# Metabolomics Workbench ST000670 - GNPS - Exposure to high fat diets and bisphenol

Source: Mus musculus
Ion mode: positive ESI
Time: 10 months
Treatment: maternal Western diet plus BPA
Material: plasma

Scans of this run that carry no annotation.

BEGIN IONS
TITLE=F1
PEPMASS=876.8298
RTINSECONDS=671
383.368 270
478.383 41
561.503 61
575.508 60
577.520 999
579.568 672
580.539 263
589.554 150
591.570 43
603.538 641
617.587 158
682.659 63
695.573 244
859.809 70
END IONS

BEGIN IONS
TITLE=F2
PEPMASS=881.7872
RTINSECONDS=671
561.521 58
577.520 715
579.573 307
580.543 44
589.558 75
603.534 387
617.586 45
876.802 999
END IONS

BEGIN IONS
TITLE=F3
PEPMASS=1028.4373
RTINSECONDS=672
599.503 303
601.518 40
635.937 57
685.613 67
687.629 648
967.868 153
984.894 999
1028.437 85
END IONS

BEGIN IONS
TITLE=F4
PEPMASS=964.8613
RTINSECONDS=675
575.501 86
603.532 116
619.601 168
645.581 54
647.595 170
649.611 142
673.615 116
946.867 999
END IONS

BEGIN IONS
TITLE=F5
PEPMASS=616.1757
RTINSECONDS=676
492.398 106
557.167 140
591.570 632
616.178 999
END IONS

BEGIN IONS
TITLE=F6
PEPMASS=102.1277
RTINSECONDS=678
58.067 25
60.047 367
60.083 235
102.130 999
END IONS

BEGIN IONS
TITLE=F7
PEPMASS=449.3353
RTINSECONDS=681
59.062 340
149.022 220
301.140 40
383.332 240
391.284 226
413.265 999
436.335 115
436.349 55
449.331 49
END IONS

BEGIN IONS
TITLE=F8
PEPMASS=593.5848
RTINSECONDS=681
57.035 23
57.074 21
143.016 103
329.213 156
396.324 22
413.273 36
413.297 26
515.413 510
532.384 103
532.440 108
591.700 20
593.587 999
END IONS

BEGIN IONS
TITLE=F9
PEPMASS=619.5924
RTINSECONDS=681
88.117 29
329.210 41
413.270 40
515.356 27
515.412 241
532.439 131
593.584 613
619.601 999
END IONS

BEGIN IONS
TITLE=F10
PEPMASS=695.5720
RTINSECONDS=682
327.233 43
369.351 9
515.414 23
580.540 142
593.586 46
619.537 9
619.601 136
693.340 8
695.575 999
END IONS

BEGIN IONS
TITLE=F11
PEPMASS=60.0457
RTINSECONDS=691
60.047 999
60.054 212
END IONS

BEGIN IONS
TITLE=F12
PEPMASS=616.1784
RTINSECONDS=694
498.156 14
557.164 112
593.587 276
616.177 999
END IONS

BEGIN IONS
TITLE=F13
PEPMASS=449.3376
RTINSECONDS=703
59.062 999
149.023 113
195.017 66
195.053 57
219.055 155
237.064 49
279.094 302
279.150 45
END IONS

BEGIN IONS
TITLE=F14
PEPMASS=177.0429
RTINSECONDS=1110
54.987 72
56.968 168
71.953 207
98.975 999
116.987 490
119.090 91
134.996 357
135.028 65
149.022 111
153.008 121
177.042 204
END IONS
